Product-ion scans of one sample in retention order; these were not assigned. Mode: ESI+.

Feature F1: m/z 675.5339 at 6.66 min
212.2077 (3)
279.2653 (3)
285.2422 (100)
286.2459 (83)
292.3033 (3)
293.3041 (3)
306.2875 (4)
311.2597 (47)
312.2615 (57)
313.2727 (4)
364.2596 (24)
365.2631 (24)
390.2766 (50)
391.2797 (53)
408.2528 (5)
409.2574 (5)
434.2682 (3)
435.2708 (5)
533.4911 (8)
534.4935 (85)
657.5048 (10)
673.3492 (3)

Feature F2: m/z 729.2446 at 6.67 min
83.0846 (4)
184.0738 (100)
264.2677 (27)
265.2686 (9)
284.2979 (3)
313.2762 (3)
339.2819 (17)
340.2796 (6)
340.2968 (11)
499.4250 (7)
500.4288 (24)
546.5364 (16)
548.5418 (48)
549.4857 (7)
549.5351 (75)
549.5638 (12)
551.5554 (14)
566.5536 (38)
566.5773 (5)
567.5484 (78)
567.5732 (4)
612.4867 (11)

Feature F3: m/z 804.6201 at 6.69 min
184.0732 (16)
605.5467 (9)
619.5646 (77)
663.5314 (1)
746.5677 (100)

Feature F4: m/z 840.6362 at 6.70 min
184.0735 (13)
369.3405 (1)
655.5640 (53)
699.5372 (3)
772.5971 (1)
780.4769 (4)
781.5194 (1)
782.0538 (1)
782.5659 (100)

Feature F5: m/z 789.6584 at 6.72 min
184.0733 (26)
604.5399 (8)
731.6055 (100)

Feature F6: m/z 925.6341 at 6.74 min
184.0730 (8)
264.2683 (4)
265.2715 (2)
612.6064 (1)
613.6088 (6)
630.6166 (4)
631.6199 (19)
648.6234 (1)
649.6268 (5)
731.6047 (44)
792.6694 (5)
793.6728 (100)
810.6763 (3)
811.6829 (40)
873.6281 (3)
890.6356 (2)
891.6398 (67)
908.6619 (4)
925.6319 (10)

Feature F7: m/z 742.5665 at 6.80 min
184.0728 (20)
339.2935 (1)
341.3084 (1)
601.5181 (70)
627.5341 (3)
734.5677 (7)
740.1770 (1)
742.5645 (100)

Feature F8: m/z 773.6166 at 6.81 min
184.0736 (100)
185.0770 (15)
263.2425 (3)
311.2611 (5)
313.2738 (23)
314.2799 (18)
337.2739 (19)
338.2779 (16)
339.2905 (5)
340.2956 (5)
575.5133 (12)
575.5573 (3)
576.5093 (59)
592.5633 (3)
593.5182 (4)
593.5599 (6)
594.5184 (15)
755.6163 (29)
760.5847 (5)
761.5922 (7)
762.5958 (6)

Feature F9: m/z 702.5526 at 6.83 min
311.2572 (37)
312.2612 (46)
313.2662 (45)
314.2764 (21)
315.2815 (11)
337.2711 (6)
338.2773 (12)
339.2838 (9)
340.2946 (8)
341.2934 (5)
365.2643 (4)
388.2593 (7)
389.2627 (10)
390.2732 (19)
391.2787 (24)
392.2838 (21)
435.2710 (4)
436.2760 (4)
559.5139 (7)
560.5103 (7)
561.5179 (100)
684.5151 (6)

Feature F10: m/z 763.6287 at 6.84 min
86.0969 (2)
125.0000 (3)
184.0735 (100)
185.0765 (48)
186.0779 (34)
187.0805 (5)
584.5598 (2)
746.6076 (3)
760.5790 (3)
761.1475 (5)

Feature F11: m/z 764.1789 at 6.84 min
86.0965 (2)
124.9997 (4)
184.0734 (100)
185.0768 (42)
186.0768 (36)
187.0810 (6)
584.5558 (3)
747.6117 (2)
760.5867 (3)
761.1505 (2)
762.1298 (2)

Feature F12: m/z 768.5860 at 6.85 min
184.0731 (28)
627.5330 (69)
760.5831 (80)
768.5776 (100)

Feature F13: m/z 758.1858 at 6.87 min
86.0982 (2)
125.0008 (3)
184.0731 (100)
185.0760 (7)
292.2986 (2)
338.3398 (2)
339.2856 (2)
361.2710 (6)
390.2812 (3)
578.5370 (3)
733.6147 (2)
734.5428 (2)
734.5747 (2)
735.5737 (2)
739.6025 (2)
740.5943 (4)
740.6297 (3)
755.6001 (4)
756.0938 (2)
756.1612 (2)
756.5171 (2)
756.5425 (2)

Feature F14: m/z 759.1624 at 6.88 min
124.9980 (2)
184.0726 (100)
185.0786 (9)
186.0826 (2)
478.3234 (4)
504.3434 (3)
573.5016 (4)
577.5273 (2)
578.5184 (6)
599.5021 (3)
617.9041 (3)
714.4547 (2)
734.5536 (7)
734.5814 (7)
734.6206 (4)
735.5754 (17)
740.6069 (2)
741.6041 (4)
756.2160 (4)
756.5569 (13)
756.5974 (3)
757.5526 (11)

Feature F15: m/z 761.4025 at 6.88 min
86.0979 (4)
125.0001 (9)
166.0628 (2)
184.0732 (100)
184.8503 (3)
184.9632 (7)
185.0755 (32)
479.3302 (1)
496.3376 (3)
497.3409 (4)
504.3419 (1)
505.3441 (2)
578.5211 (2)
759.1462 (15)

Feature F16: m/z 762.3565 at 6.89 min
86.0975 (2)
125.0001 (5)
184.0734 (100)
185.0763 (43)
186.0779 (18)
497.3419 (1)
760.1453 (6)

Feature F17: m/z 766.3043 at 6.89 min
124.9997 (2)
127.0048 (1)
184.0745 (30)
185.0774 (12)
186.0749 (6)
187.0789 (2)
239.2311 (1)
339.2883 (7)
478.3227 (3)
478.3440 (1)
504.3451 (3)
550.5501 (2)
577.5273 (6)
625.5155 (100)
651.5486 (2)
707.5041 (2)
748.5954 (2)
760.5554 (2)
760.5836 (5)
762.5846 (8)
762.6120 (3)

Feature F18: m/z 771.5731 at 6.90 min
184.0730 (41)
185.0770 (3)
262.2526 (8)
263.2561 (7)
561.5399 (4)
572.5405 (5)
573.5422 (25)
590.5452 (5)
591.5519 (31)
599.5016 (10)
628.5358 (5)
629.5350 (5)
630.5403 (18)
723.4910 (16)
736.6154 (4)
753.6044 (84)
754.6181 (3)
760.5818 (100)
761.5838 (8)
762.5881 (6)
763.5966 (6)
764.5906 (3)

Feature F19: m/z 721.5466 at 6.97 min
184.0732 (1)
577.5139 (5)
578.5187 (27)
579.5236 (23)
580.5273 (100)
606.5535 (5)
721.5453 (75)

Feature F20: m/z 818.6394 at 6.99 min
184.0735 (9)
352.2841 (1)
633.5792 (100)
677.5485 (10)
760.5834 (61)

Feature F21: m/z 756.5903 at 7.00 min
184.0738 (17)
250.2516 (1)
262.2533 (15)
263.2574 (13)
264.2600 (5)
280.2644 (2)
281.2691 (2)
556.5403 (2)
557.5484 (2)
558.5515 (7)
560.5640 (2)
574.5563 (5)
575.5576 (10)
576.5620 (25)
593.5759 (2)
594.5724 (4)
615.5344 (7)
734.5704 (2)
735.5615 (2)
737.6011 (3)
738.6137 (87)
756.6006 (100)

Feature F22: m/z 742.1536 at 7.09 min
250.2494 (1)
252.2689 (4)
264.2707 (31)
266.2820 (3)
278.2840 (6)
282.2835 (3)
284.2912 (5)
296.2935 (1)
532.5592 (3)
544.5457 (15)
546.5630 (4)
550.5521 (17)
550.5930 (3)
562.5564 (42)
568.5555 (6)
580.5618 (7)
601.5095 (4)
601.5319 (2)
627.5319 (6)
627.5607 (2)
724.6089 (100)
724.6729 (3)

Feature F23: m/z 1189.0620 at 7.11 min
289.1519 (10)
614.3254 (5)
937.1084 (8)
993.6540 (8)
1050.1906 (9)
1050.6904 (5)
1087.3409 (8)
1087.6737 (9)
1120.3608 (32)
1120.6948 (37)
1123.7278 (8)
1124.2262 (5)
1139.3693 (5)
1139.7063 (7)
1173.2600 (11)
1173.7626 (7)
1177.7097 (10)
1178.0406 (10)
1183.3872 (89)
1183.7217 (100)
1184.0511 (8)
1189.0602 (8)

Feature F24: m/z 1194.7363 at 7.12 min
289.1516 (10)
588.3148 (5)
614.3312 (6)
937.1077 (8)
993.6527 (8)
1050.1937 (9)
1087.3392 (8)
1087.6736 (9)
1120.3613 (37)
1120.6960 (40)
1123.7295 (8)
1139.3722 (6)
1139.7052 (7)
1173.2604 (11)
1173.7601 (8)
1177.7119 (11)
1178.0444 (10)
1183.3871 (100)
1183.7216 (77)
1184.0537 (9)
1189.0626 (11)
1189.3945 (9)

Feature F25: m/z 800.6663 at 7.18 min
59.0640 (5)
184.0746 (17)
185.0754 (4)
264.2653 (4)
265.2524 (6)
339.2882 (8)
409.2921 (6)
427.3048 (6)
562.5533 (5)
602.5837 (5)
603.5364 (7)
620.5968 (47)
621.5981 (7)
636.5787 (4)
638.6022 (51)
724.6169 (12)
740.4874 (100)
740.5600 (5)
742.6182 (5)
757.5152 (5)
782.6454 (40)
798.0510 (4)

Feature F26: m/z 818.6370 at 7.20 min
184.0737 (20)
633.5801 (44)
760.5837 (100)

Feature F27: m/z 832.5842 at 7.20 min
184.0735 (14)
647.5943 (11)
774.5986 (100)

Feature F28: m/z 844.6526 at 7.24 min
184.0717 (14)
659.5953 (100)
786.5976 (92)

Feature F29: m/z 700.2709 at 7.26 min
264.2727 (6)
311.2570 (100)
313.2676 (20)
313.2798 (13)
339.2886 (16)
390.2766 (12)
559.5143 (74)

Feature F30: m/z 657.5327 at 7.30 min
131.0567 (1)
149.0749 (4)
261.1339 (2)
281.2390 (2)
341.3070 (9)
342.3096 (10)
355.2849 (4)
356.2870 (8)
379.3886 (2)
408.4168 (1)
450.4278 (18)
527.4573 (100)
592.3818 (2)
622.5484 (78)
639.5078 (38)
640.5428 (4)
640.5641 (5)
657.5240 (20)

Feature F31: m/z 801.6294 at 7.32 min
184.0733 (75)
185.0756 (10)
313.2714 (8)
337.2721 (9)
339.2888 (63)
340.2928 (37)
341.3016 (9)
342.3075 (8)
364.2593 (8)
561.5141 (10)
602.5895 (12)
603.5433 (21)
603.5790 (10)
604.5378 (100)
619.5777 (10)
620.5846 (9)
621.5787 (21)
622.5463 (37)
702.5398 (56)
741.4918 (31)
758.5182 (18)
783.6423 (74)

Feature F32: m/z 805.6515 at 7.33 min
184.0730 (14)
185.0759 (2)
417.3342 (1)
418.3375 (2)
746.6042 (7)
747.6047 (100)
805.6575 (13)

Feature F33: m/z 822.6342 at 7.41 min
184.0725 (14)
185.0768 (1)
681.5784 (46)
763.6025 (2)
764.6028 (17)
804.6530 (1)
822.6282 (100)

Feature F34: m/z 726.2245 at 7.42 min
95.0876 (4)
121.1073 (2)
153.1337 (2)
159.1187 (2)
263.2377 (4)
264.2954 (5)
265.2531 (4)
290.2882 (5)
303.2721 (4)
337.2721 (24)
339.2879 (100)
388.2642 (46)
388.2894 (5)
390.2812 (7)
462.3213 (5)
563.5424 (5)
585.5132 (27)
585.5430 (15)
683.4830 (14)
708.5216 (4)

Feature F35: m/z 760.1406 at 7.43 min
86.0976 (2)
124.9993 (3)
184.0734 (100)
185.0763 (3)
264.2682 (1)
265.2709 (2)
579.5842 (2)
741.6284 (11)
742.6313 (1)

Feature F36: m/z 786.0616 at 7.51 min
86.0973 (1)
125.0001 (3)
184.0737 (100)
185.0757 (1)
264.2702 (5)
576.5632 (1)
588.5700 (9)
590.5863 (2)
603.5862 (1)
604.5936 (2)
605.5982 (2)
606.5822 (11)
624.5891 (2)
767.6519 (8)
768.6328 (34)
783.1461 (1)
783.6373 (1)

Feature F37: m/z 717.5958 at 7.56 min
135.1170 (2)
265.2524 (2)
266.2559 (2)
280.2996 (4)
281.3033 (3)
293.2831 (5)
294.2875 (5)
325.2730 (9)
326.2763 (9)
339.2892 (94)
340.2930 (100)
378.2769 (49)
379.2802 (46)
392.2925 (5)
393.2952 (5)
462.2971 (6)
463.3023 (7)
558.5323 (2)
575.5369 (4)
576.5419 (58)
699.5487 (7)
715.2644 (2)

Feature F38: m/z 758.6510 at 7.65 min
184.0725 (6)
266.2823 (2)
284.2939 (6)
302.3037 (2)
312.3252 (3)
560.5708 (3)
578.5840 (67)
596.5940 (100)
740.6305 (3)
758.6412 (55)

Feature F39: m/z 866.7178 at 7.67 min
59.0625 (11)
184.0722 (54)
185.0755 (13)
262.0505 (21)
262.2516 (6)
264.2679 (6)
610.5898 (7)
628.5982 (48)
646.6162 (5)
681.5773 (12)
790.6529 (100)
808.5972 (8)
808.6633 (25)
863.8416 (4)

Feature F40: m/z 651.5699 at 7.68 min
59.0629 (42)
251.2506 (2)
262.2470 (5)
262.2578 (3)
263.2376 (1)
263.2565 (5)
280.2629 (1)
353.2637 (1)
353.2762 (1)
354.2729 (4)
379.2839 (4)
379.3005 (1)
380.2897 (6)
574.4807 (2)
603.6006 (1)
615.5803 (6)
633.5886 (5)
633.6061 (17)
633.6484 (3)
634.5066 (2)
649.5078 (2)
651.5663 (100)

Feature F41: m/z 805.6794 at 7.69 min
184.0737 (28)
185.0761 (1)
392.2897 (3)
393.2946 (2)
413.3024 (6)
414.3073 (7)
537.3170 (1)
606.5497 (1)
607.5580 (1)
608.5928 (9)
625.6151 (1)
626.6058 (15)
641.6236 (1)
642.6257 (1)
643.6281 (2)
664.5700 (4)
690.6498 (1)
746.6039 (1)
747.6038 (15)
788.6572 (15)
789.6185 (1)
805.6707 (100)

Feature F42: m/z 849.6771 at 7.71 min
184.0732 (13)
185.0778 (4)
186.0790 (2)
662.6129 (10)
663.6130 (6)
664.6186 (25)
708.5971 (8)
789.6213 (1)
790.6214 (18)
791.6211 (100)
832.7107 (2)

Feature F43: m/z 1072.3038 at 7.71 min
147.0697 (1)
221.0855 (1)
223.0632 (1)
266.9963 (2)
281.0494 (4)
297.0827 (2)
341.0159 (6)
355.0695 (17)
371.1002 (17)
429.0881 (12)
445.1191 (10)
503.1035 (5)
519.1340 (1)
577.1273 (1)
815.2124 (1)
1021.2205 (1)
1037.2634 (11)
1068.8398 (1)
1068.8893 (1)
1072.2997 (100)

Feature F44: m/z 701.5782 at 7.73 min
59.0642 (27)
184.0733 (4)
184.0807 (2)
311.2554 (9)
312.2663 (1)
390.2677 (2)
391.2820 (2)
439.2003 (7)
495.2656 (17)
551.3221 (10)
701.5811 (100)

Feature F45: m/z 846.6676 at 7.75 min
184.0737 (13)
649.6303 (4)
661.6108 (48)
666.6349 (1)
667.6404 (8)
788.6135 (100)
811.6724 (3)
829.6896 (9)

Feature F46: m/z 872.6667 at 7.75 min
184.0735 (11)
352.2842 (1)
687.6274 (100)
814.6392 (45)

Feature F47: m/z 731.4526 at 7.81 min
121.1015 (3)
135.1172 (4)
265.2522 (5)
266.2563 (4)
294.3156 (8)
295.3190 (7)
307.2989 (11)
308.3014 (13)
309.2979 (3)
339.2882 (100)
340.2919 (95)
392.2916 (81)
393.2954 (80)
462.2980 (12)
463.3019 (15)
466.3296 (4)
467.3309 (5)
572.5460 (4)
589.5540 (11)
590.5560 (79)
713.5656 (14)
729.2299 (6)

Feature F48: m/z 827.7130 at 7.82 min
252.2687 (2)
253.2718 (1)
264.2689 (13)
265.2718 (8)
282.2795 (2)
283.2813 (1)
616.5985 (2)
617.6035 (9)
628.6008 (9)
629.6039 (44)
630.6144 (2)
631.6193 (6)
646.6110 (9)
647.6147 (51)
648.6298 (1)
665.6253 (6)
807.0682 (1)
808.6656 (2)
809.6652 (100)

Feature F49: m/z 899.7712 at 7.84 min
184.0724 (3)
264.2687 (6)
420.3109 (1)
480.3333 (1)
481.3381 (1)
590.5860 (2)
602.5367 (2)
602.5840 (25)
604.5934 (1)
620.5958 (34)
638.6185 (3)
713.6365 (4)
714.6426 (23)
730.5510 (1)
782.6444 (100)
800.6526 (22)
800.7064 (3)
839.6390 (2)
840.6542 (3)
841.6456 (31)
899.7618 (68)

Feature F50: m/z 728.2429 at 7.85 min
135.1175 (1)
247.2437 (2)
265.2544 (3)
292.3007 (3)
305.2817 (3)
308.2984 (2)
337.2720 (3)
339.2889 (100)
390.2758 (48)
392.2795 (1)
462.2961 (5)
464.3029 (1)
587.5355 (36)
710.5475 (4)
710.5964 (2)

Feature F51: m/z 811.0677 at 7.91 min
252.2689 (6)
264.2687 (40)
265.2726 (2)
282.2796 (8)
366.3737 (1)
444.3310 (1)
600.6066 (6)
612.6066 (33)
613.6113 (3)
614.6218 (6)
630.6161 (84)
631.6229 (8)
648.6285 (11)
790.1195 (2)
792.6667 (100)
793.6717 (17)

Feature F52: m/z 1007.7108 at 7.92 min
184.0733 (13)
795.6726 (1)
813.6819 (100)
1007.7112 (18)

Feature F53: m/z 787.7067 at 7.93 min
86.0979 (3)
125.0002 (7)
166.0630 (1)
184.0735 (100)
184.9621 (1)
264.2681 (4)
265.2718 (4)
266.2759 (2)
586.5884 (2)
588.5972 (1)
589.6002 (2)
604.5979 (1)
605.6043 (3)
606.6083 (3)
607.6113 (7)
710.5837 (1)
767.6582 (1)
769.6596 (43)
785.1378 (9)

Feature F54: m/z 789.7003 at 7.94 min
124.9997 (3)
184.0730 (100)
185.0762 (32)
186.0775 (10)
771.6627 (7)
787.1277 (5)

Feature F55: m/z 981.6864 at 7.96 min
184.0731 (15)
769.6539 (1)
787.6642 (100)
813.6775 (3)
981.6943 (22)

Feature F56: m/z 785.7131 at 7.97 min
252.2683 (3)
253.2720 (2)
264.2687 (21)
265.2721 (16)
282.2793 (4)
283.2825 (3)
340.3559 (1)
341.3624 (1)
575.5937 (4)
586.5904 (4)
587.5933 (23)
589.6076 (4)
604.6014 (13)
605.6027 (64)
622.6111 (2)
623.6138 (10)
765.1938 (2)
766.6490 (2)
767.6526 (100)

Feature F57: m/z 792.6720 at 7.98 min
184.0736 (1)
252.2690 (2)
264.2688 (19)
282.2801 (2)
444.3333 (1)
600.6038 (2)
612.6050 (12)
614.6218 (3)
630.6174 (6)
790.1201 (1)
792.6643 (100)

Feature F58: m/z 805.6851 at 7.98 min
184.0734 (4)
264.2688 (3)
266.2867 (1)
267.2904 (1)
285.2984 (2)
357.3527 (1)
605.5965 (1)
607.6110 (4)
622.6068 (1)
622.6293 (1)
623.6138 (16)
624.6155 (22)
625.6210 (49)
640.6177 (2)
641.6254 (24)
642.6277 (30)
643.6269 (83)
747.6018 (2)
770.6726 (1)
787.6714 (3)
792.6622 (2)
805.6779 (100)

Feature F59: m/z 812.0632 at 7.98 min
252.2681 (3)
253.2710 (2)
264.2683 (30)
265.2719 (21)
282.2791 (4)
283.2820 (3)
601.6068 (4)
612.6040 (4)
613.6088 (22)
614.6183 (1)
615.6234 (4)
630.6155 (11)
631.6184 (64)
632.6225 (3)
648.6250 (1)
649.6288 (8)
791.1341 (1)
793.6685 (100)
794.6710 (7)

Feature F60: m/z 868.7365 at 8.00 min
59.0630 (4)
184.0732 (1)
264.2680 (4)
600.6092 (1)
612.6013 (4)
630.6143 (15)
648.6257 (2)
792.6674 (33)
810.6769 (10)
865.9442 (1)
868.7275 (100)

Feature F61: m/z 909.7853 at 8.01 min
264.2675 (10)
431.3364 (1)
490.3524 (3)
491.3574 (3)
600.6046 (1)
612.6050 (10)
630.6130 (41)
648.6248 (6)
689.6429 (6)
792.6661 (100)
810.6772 (48)
849.6290 (3)
851.6796 (1)
909.7769 (48)

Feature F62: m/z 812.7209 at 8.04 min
184.0730 (2)
262.2527 (6)
263.2562 (6)
264.2672 (9)
265.2715 (8)
266.2762 (3)
282.2769 (1)
284.2938 (2)
602.6119 (2)
612.6030 (2)
613.6078 (4)
614.6123 (13)
616.6246 (2)
630.6150 (6)
631.6184 (13)
632.6247 (58)
649.6288 (2)
650.6399 (39)
792.1249 (1)
792.6660 (2)
793.6725 (2)
794.6719 (100)

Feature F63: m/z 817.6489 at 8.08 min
86.0983 (1)
125.0004 (2)
184.0735 (34)
185.0761 (14)
186.0778 (3)
619.6073 (1)
637.6198 (1)
782.6481 (1)
799.6752 (4)
815.0356 (4)
817.6541 (100)

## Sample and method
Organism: Mus musculus
Strain: BL6 (C57BL/6J)
Time: 36 weeks of age
Method: QTOF positive mode
Material: sciatic nerve
Genotype: wild type
Treatment: control diet
Dataset: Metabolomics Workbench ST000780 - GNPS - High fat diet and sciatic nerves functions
